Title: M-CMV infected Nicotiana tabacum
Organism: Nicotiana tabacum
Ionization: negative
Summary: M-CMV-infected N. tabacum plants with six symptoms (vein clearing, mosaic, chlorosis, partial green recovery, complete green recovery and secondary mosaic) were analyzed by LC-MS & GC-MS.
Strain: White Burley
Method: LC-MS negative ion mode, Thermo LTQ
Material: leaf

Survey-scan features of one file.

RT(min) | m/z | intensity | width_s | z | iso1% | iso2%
3.95 | 410.5 | 5.5e2 | 5 | - | - | -
3.96 | 206.3 | 9.1e2 | 8 | - | - | -
3.96 | 601.2 | 8.8e2 | 4 | - | - | -
3.96 | 300.4 | 5.7e2 | 8 | - | - | -
3.96 | 440.2 | 5.6e2 | 3 | - | - | -
3.96 | 448.3 | 5.5e2 | 4 | - | - | -
3.96 | 82.5 | 1.4e3 | 7 | - | - | -
3.96 | 85.1 | 9.1e2 | 59 | - | - | -
3.96 | 392.7 | 5.5e2 | 5 | - | - | -
3.97 | 517.2 | 2.2e3 | 2 | 1 | 44 | -
3.97 | 495.2 | 1.0e3 | 4 | 1 | 42 | -
3.97 | 771.4 | 5.1e2 | 4 | - | - | -
3.98 | 342.3 | 2.0e3 | 5 | - | - | -
3.98 | 536.4 | 1.7e3 | 2 | 1 | 53 | 26
3.98 | 431.2 | 7.3e2 | 7 | 1 | 38 | -
3.98 | 469.4 | 6.1e2 | 4 | - | - | -
3.98 | 600.4 | 5.8e2 | 14 | - | - | -
3.98 | 286.4 | 5.7e2 | 10 | - | - | -
3.98 | 494.4 | 5.7e2 | 15 | - | - | -
3.98 | 617.3 | 5.3e2 | 9 | - | - | -
3.99 | 489.3 | 2.1e3 | 3 | 1 | 46 | -
3.99 | 849.2 | 6.8e2 | 8 | 1 | 57 | -
3.99 | 841.4 | 6.6e2 | 3 | - | - | -
3.99 | 594.4 | 5.6e2 | 5 | - | - | -
3.99 | 576.4 | 5.5e2 | 8 | - | - | -
3.99 | 863.4 | 5.2e2 | 3 | - | - | -
3.99 | 996.7 | 5.2e2 | 6 | - | - | -
4.00 | 369.1 | 2.0e3 | 3 | - | - | -
4.00 | 563.2 | 1.8e3 | 3 | - | - | -
4.00 | 805.1 | 6.7e2 | 6 | - | - | -
4.00 | 350.4 | 6.6e2 | 5 | - | - | -
4.00 | 595.4 | 6.0e2 | 4 | - | - | -
4.00 | 324.2 | 5.2e2 | 5 | - | - | -
4.01 | 388.7 | 7.8e2 | 5 | - | - | -
4.01 | 272.7 | 1.1e3 | 8 | - | - | -
4.01 | 236.5 | 9.4e2 | 12 | - | - | -
4.01 | 291.3 | 8.6e2 | 2 | - | - | -
4.01 | 290.2 | 7.7e2 | 3 | - | - | -
4.01 | 510.3 | 6.3e2 | 4 | - | - | -
4.01 | 634.6 | 6.0e2 | 6 | - | - | -
4.01 | 478.3 | 5.8e2 | 10 | - | - | -
4.01 | 335.1 | 5.4e2 | 12 | - | - | -
4.02 | 90.2 | 2.4e3 | 11 | - | - | -
4.02 | 323.2 | 1.6e3 | 7 | - | - | -
4.02 | 739.2 | 8.2e2 | 4 | - | - | -
4.02 | 391.1 | 6.1e2 | 4 | - | - | -
4.03 | 277.2 | 2.6e3 | 2 | - | - | -
4.03 | 214.2 | 9.3e2 | 20 | - | - | -
4.03 | 851.3 | 9.1e2 | 2 | - | - | -
4.03 | 406.3 | 8.9e2 | 3 | - | - | -
4.03 | 407.1 | 7.7e2 | 7 | - | - | -
4.03 | 835.3 | 7.4e2 | 8 | 1 | 67 | -
4.03 | 545.2 | 6.2e2 | 6 | - | - | -
4.03 | 436.4 | 5.4e2 | 8 | - | - | -
4.03 | 306.4 | 5.2e2 | 4 | - | - | -
4.03 | 434.4 | 5.2e2 | 6 | - | - | -
4.04 | 372.6 | 1.4e3 | 8 | - | - | -
4.04 | 451.3 | 1.1e3 | 3 | 1 | 35 | -
4.04 | 491.3 | 9.9e2 | 5 | - | - | -
4.04 | 356.4 | 9.5e2 | 6 | - | - | -
4.04 | 258.9 | 6.5e2 | 14 | - | - | -
4.04 | 646.8 | 5.7e2 | 4 | - | - | -
4.04 | 441.4 | 5.3e2 | 9 | - | - | -
4.05 | 449.2 | 3.0e3 | 7 | - | - | -
4.05 | 395.3 | 2.5e3 | 3 | 1 | 28 | -
4.05 | 315.1 | 1.8e3 | 2 | - | - | -
4.05 | 289.1 | 1.1e3 | 3 | - | - | -
4.05 | 394.6 | 7.6e2 | 3 | - | - | -
4.05 | 316.4 | 6.3e2 | 3 | - | - | -
4.05 | 597.3 | 5.5e2 | 6 | - | - | -
4.05 | 455.2 | 5.4e2 | 7 | - | - | -
4.05 | 417.0 | 5.3e2 | 4 | - | - | -
4.06 | 805.4 | 4.2e3 | 4 | - | - | -
4.06 | 564.4 | 2.2e3 | 2 | 1 | 46 | -
4.06 | 315.4 | 1.3e3 | 3 | - | - | -
4.06 | 517.3 | 1.2e3 | 4 | - | - | -
4.06 | 305.2 | 6.4e2 | 5 | - | - | -
4.06 | 561.2 | 5.6e2 | 3 | - | - | -
4.06 | 353.1 | 5.2e2 | 21 | - | - | -
4.06 | 265.1 | 2.9e3 | 3 | 1 | 29 | -
4.06 | 285.2 | 1.7e3 | 3 | 1 | 28 | -
4.06 | 651.2 | 1.0e3 | 2 | 1 | 44 | -
4.06 | 603.3 | 5.8e2 | 8 | - | - | -
4.07 | 313.2 | 2.4e3 | 3 | - | - | -
4.07 | 264.3 | 1.7e3 | 4 | - | - | -
4.07 | 326.2 | 1.7e3 | 3 | - | - | -
4.07 | 273.1 | 1.2e3 | 2 | - | - | -
4.07 | 176.2 | 7.6e2 | 10 | - | - | -
4.07 | 298.2 | 6.7e2 | 2 | - | - | -
4.07 | 672.5 | 6.4e2 | 4 | - | - | -
4.07 | 303.2 | 5.8e2 | 11 | - | - | -
4.08 | 340.3 | 1.1e3 | 3 | - | - | -
4.08 | 282.3 | 8.7e2 | 5 | - | - | -
4.08 | 562.5 | 6.4e2 | 4 | - | - | -
4.09 | 831.5 | 4.4e3 | 2 | 1 | 11 | -
4.09 | 325.2 | 3.4e3 | 2 | - | - | -
4.09 | 272.3 | 1.1e3 | 2 | - | - | -
4.09 | 470.4 | 9.5e2 | 8 | - | - | -
4.09 | 715.1 | 7.6e2 | 4 | - | - | -
4.09 | 480.5 | 7.5e2 | 4 | - | - | -
4.09 | 322.4 | 6.8e2 | 4 | - | - | -
4.09 | 532.7 | 6.8e2 | 6 | - | - | -
4.09 | 286.9 | 5.3e2 | 5 | - | - | -
4.11 | 443.3 | 9.1e2 | 2 | - | - | -
4.11 | 356.8 | 7.9e2 | 3 | - | - | -
4.11 | 399.2 | 6.0e2 | 6 | - | - | -
4.11 | 294.2 | 1.1e3 | 4 | - | - | -
4.12 | 472.4 | 1.2e3 | 3 | - | - | -
4.13 | 635.5 | 2.0e3 | 2 | 1 | 54 | -
4.13 | 345.3 | 1.6e3 | 3 | - | - | -
4.13 | 474.4 | 7.2e2 | 2 | - | - | -
4.13 | 440.5 | 6.9e2 | 7 | - | - | -
4.13 | 334.6 | 6.8e2 | 7 | - | - | -
4.13 | 581.0 | 5.2e2 | 4 | - | - | -
4.14 | 144.2 | 3.1e3 | 41 | - | - | -
4.14 | 263.1 | 2.1e3 | 3 | - | - | -
4.14 | 311.3 | 1.6e3 | 2 | - | - | -
4.14 | 264.2 | 9.5e2 | 3 | - | - | -
4.14 | 712.5 | 9.1e2 | 7 | - | - | -
4.14 | 314.4 | 7.5e2 | 3 | - | - | -
4.14 | 346.3 | 6.4e2 | 3 | - | - | -
4.14 | 587.2 | 6.1e2 | 3 | - | - | -
4.14 | 860.2 | 5.9e2 | 5 | - | - | -
4.15 | 128.1 | 1.7e3 | 60 | - | - | -
4.15 | 203.1 | 1.6e3 | 3 | - | - | -
4.15 | 316.1 | 1.1e3 | 4 | - | - | -
4.15 | 687.2 | 9.9e2 | 3 | - | - | -
4.15 | 252.2 | 9.4e2 | 2 | - | - | -
4.15 | 827.5 | 8.7e2 | 2 | - | - | -
4.15 | 218.1 | 8.6e2 | 3 | - | - | -
4.15 | 942.9 | 8.4e2 | 3 | - | - | -
4.15 | 527.5 | 7.8e2 | 3 | - | - | -
4.15 | 611.4 | 6.9e2 | 2 | - | - | -
4.15 | 343.5 | 6.6e2 | 4 | - | - | -
4.15 | 676.0 | 6.0e2 | 4 | - | - | -
4.15 | 741.4 | 5.2e2 | 5 | - | - | -
4.15 | 317.3 | 3.9e3 | 3 | - | - | -
4.15 | 783.3 | 5.6e2 | 7 | - | - | -
4.15 | 196.1 | 5.6e2 | 9 | - | - | -
4.15 | 820.6 | 5.5e2 | 3 | - | - | -
4.16 | 699.5 | 2.0e3 | 3 | 1 | 56 | -
4.16 | 447.3 | 1.1e3 | 4 | - | - | -
4.16 | 448.5 | 1.0e3 | 4 | - | - | -
4.16 | 705.2 | 8.6e2 | 4 | - | - | -
4.16 | 385.2 | 6.9e2 | 7 | - | - | -
4.16 | 745.3 | 6.0e2 | 8 | - | - | -
4.17 | 390.2 | 3.0e3 | 2 | - | - | -
4.17 | 693.5 | 1.8e3 | 2 | 1 | 36 | -
4.17 | 679.5 | 1.4e3 | 2 | 1 | 27 | -
4.17 | 703.2 | 1.2e3 | 3 | - | - | -
4.17 | 663.3 | 9.3e2 | 2 | - | - | -
4.17 | 662.3 | 9.0e2 | 3 | - | - | -
4.17 | 108.2 | 8.2e2 | 14 | - | - | -
4.17 | 202.2 | 6.6e2 | 5 | - | - | -
4.17 | 194.1 | 6.6e2 | 12 | - | - | -
4.17 | 154.3 | 3.5e3 | 2 | - | - | -
4.17 | 297.4 | 2.2e3 | 2 | - | - | -
4.17 | 803.4 | 1.9e3 | 5 | - | - | -
4.17 | 433.1 | 1.9e3 | 8 | - | - | -
4.17 | 253.2 | 1.5e3 | 14 | - | - | -
4.17 | 607.3 | 1.2e3 | 2 | - | - | -
4.17 | 295.5 | 9.5e2 | 2 | - | - | -
4.17 | 424.3 | 7.8e2 | 7 | - | - | -
4.18 | 508.4 | 5.8e2 | 10 | - | - | -
4.18 | 641.5 | 5.3e2 | 4 | - | - | -
4.18 | 344.3 | 5.2e2 | 7 | - | - | -
4.19 | 489.3 | 1.2e3 | 3 | - | - | -
4.19 | 721.4 | 8.0e2 | 4 | - | - | -
4.19 | 943.7 | 7.8e2 | 4 | - | - | -
4.19 | 761.3 | 6.2e2 | 2 | - | - | -
4.19 | 950.2 | 5.8e2 | 4 | - | - | -
4.19 | 554.4 | 5.4e2 | 4 | - | - | -
4.20 | 323.2 | 3.2e3 | 2 | 1 | 21 | -
4.20 | 275.1 | 1.7e3 | 2 | - | - | -
4.20 | 392.9 | 1.3e3 | 4 | - | - | -
4.20 | 324.6 | 8.0e2 | 4 | - | - | -
4.20 | 446.8 | 7.9e2 | 6 | 1 | 39 | -
4.20 | 405.2 | 7.7e2 | 5 | 1 | 44 | -
4.20 | 737.3 | 7.2e2 | 3 | - | - | -
4.20 | 801.4 | 7.0e2 | 2 | - | - | -
4.20 | 474.3 | 6.9e2 | 4 | - | - | -
4.20 | 561.7 | 6.3e2 | 3 | - | - | -
4.20 | 217.1 | 5.6e2 | 48 | - | - | -
4.20 | 421.3 | 5.5e2 | 6 | - | - | -
4.20 | 539.7 | 5.2e2 | 4 | - | - | -
4.20 | 361.2 | 1.6e3 | 5 | - | - | -
4.20 | 334.2 | 1.2e3 | 3 | - | - | -
4.20 | 403.2 | 8.8e2 | 2 | - | - | -
4.20 | 455.1 | 8.8e2 | 8 | - | - | -
4.20 | 362.4 | 8.4e2 | 11 | - | - | -
4.20 | 738.6 | 6.3e2 | 5 | - | - | -
4.20 | 708.4 | 5.4e2 | 4 | - | - | -
4.20 | 381.1 | 5.2e2 | 4 | - | - | -
4.21 | 491.4 | 9.3e2 | 3 | - | - | -
4.21 | 427.3 | 9.3e2 | 4 | - | - | -
4.21 | 480.4 | 5.4e2 | 4 | - | - | -
4.21 | 502.5 | 5.1e2 | 4 | - | - | -
4.22 | 847.2 | 3.1e3 | 2 | 1 | 14 | -
4.22 | 96.0 | 1.1e3 | 9 | - | - | -
4.22 | 428.6 | 6.5e2 | 4 | - | - | -
